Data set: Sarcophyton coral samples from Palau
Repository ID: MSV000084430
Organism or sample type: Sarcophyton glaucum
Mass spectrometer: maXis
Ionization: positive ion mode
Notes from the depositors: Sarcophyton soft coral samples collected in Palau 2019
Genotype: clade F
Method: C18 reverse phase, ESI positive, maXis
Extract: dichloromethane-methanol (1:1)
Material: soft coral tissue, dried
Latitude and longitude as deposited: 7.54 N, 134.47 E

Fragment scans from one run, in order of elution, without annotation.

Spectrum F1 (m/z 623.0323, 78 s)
289.930 (6), 290.914 (4), 291.925 (4), 331.943 (10), 351.951 (8), 353.947 (5), 373.958 (4), 393.962 (21), 395.960 (4), 413.970 (14), 415.966 (12), 455.983 (17), 457.978 (5), 475.989 (19), 477.985 (32), 478.984 (4), 540.004 (85), 541.006 (10), 558.015 (29), 623.031 (100)

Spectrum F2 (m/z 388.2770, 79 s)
58.026 (5), 97.031 (5), 107.054 (6), 121.076 (5), 171.094 (6), 180.201 (5), 205.063 (6), 270.950 (5), 330.911 (6), 337.166 (21), 338.174 (11), 341.166 (5), 355.178 (100), 356.184 (28), 369.192 (22), 371.188 (9), 386.152 (6), 388.277 (8)

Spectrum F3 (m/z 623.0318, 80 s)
289.931 (6), 290.914 (4), 331.942 (11), 351.951 (8), 353.948 (5), 393.963 (21), 413.971 (12), 415.966 (13), 455.982 (19), 457.978 (6), 475.990 (19), 477.985 (37), 478.984 (4), 540.004 (89), 541.007 (10), 558.015 (29), 623.032 (100)

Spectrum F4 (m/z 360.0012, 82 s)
90.943 (39), 107.053 (100), 121.073 (60), 133.074 (32), 135.057 (36), 139.050 (40), 145.078 (32), 147.092 (43), 173.109 (76), 185.072 (35), 185.105 (41), 188.894 (33), 201.102 (38), 219.115 (38), 224.922 (43), 227.100 (36), 227.123 (34), 253.177 (64), 255.197 (35), 265.179 (36), 303.141 (37), 338.905 (37), 343.175 (52), 357.154 (32), 357.195 (62), 358.197 (55)

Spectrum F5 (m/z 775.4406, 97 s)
157.060 (11), 355.176 (4), 399.207 (100), 400.210 (27), 401.207 (4), 622.034 (3)

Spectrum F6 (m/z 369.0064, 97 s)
131.060 (44), 135.087 (63), 147.055 (43), 173.109 (57), 206.911 (62), 250.926 (46), 300.973 (62), 310.927 (45), 318.992 (49), 327.175 (100), 331.936 (45), 353.184 (49), 367.192 (65)

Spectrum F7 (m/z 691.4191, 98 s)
339.184 (5), 355.178 (37), 356.181 (10), 357.194 (100), 358.198 (22), 371.176 (4)

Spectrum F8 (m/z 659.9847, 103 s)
142.020 (4), 308.878 (6), 309.127 (6), 323.176 (4), 325.198 (5), 327.219 (20), 339.184 (41), 340.185 (22), 341.161 (55), 341.199 (56), 342.166 (16), 342.201 (19), 343.174 (7), 343.210 (15), 355.177 (16), 356.185 (6), 357.195 (100), 358.196 (34), 359.200 (7), 602.024 (11), 603.028 (6), 622.031 (10)

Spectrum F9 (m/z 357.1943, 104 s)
95.053 (7), 135.090 (5), 149.070 (5), 155.061 (14), 169.078 (8), 173.110 (5), 183.095 (6), 188.899 (5), 237.145 (5), 299.188 (5), 339.182 (100), 339.228 (5), 340.189 (18), 341.192 (8), 355.180 (20), 357.194 (74)

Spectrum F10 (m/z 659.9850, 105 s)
226.931 (10), 277.042 (7), 286.912 (6), 327.219 (10), 328.227 (6), 339.180 (26), 340.176 (7), 341.164 (86), 341.198 (100), 342.165 (11), 342.203 (12), 343.137 (7), 343.173 (23), 343.211 (24), 345.229 (6), 355.174 (11), 357.193 (84), 358.193 (24), 359.208 (15), 360.190 (7), 361.221 (6), 477.989 (6), 568.703 (6), 602.017 (13), 622.030 (7)

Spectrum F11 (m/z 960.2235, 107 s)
337.163 (5), 339.183 (71), 340.185 (11), 341.198 (55), 342.202 (9), 343.213 (10), 357.193 (6), 622.041 (4), 644.013 (100), 645.012 (14)

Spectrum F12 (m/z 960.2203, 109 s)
337.163 (7), 339.182 (86), 340.186 (19), 341.197 (49), 342.203 (18), 343.210 (17), 357.193 (14), 358.201 (5), 504.794 (3), 548.751 (3), 622.023 (3), 643.911 (4), 644.011 (100), 645.014 (18), 748.920 (3)
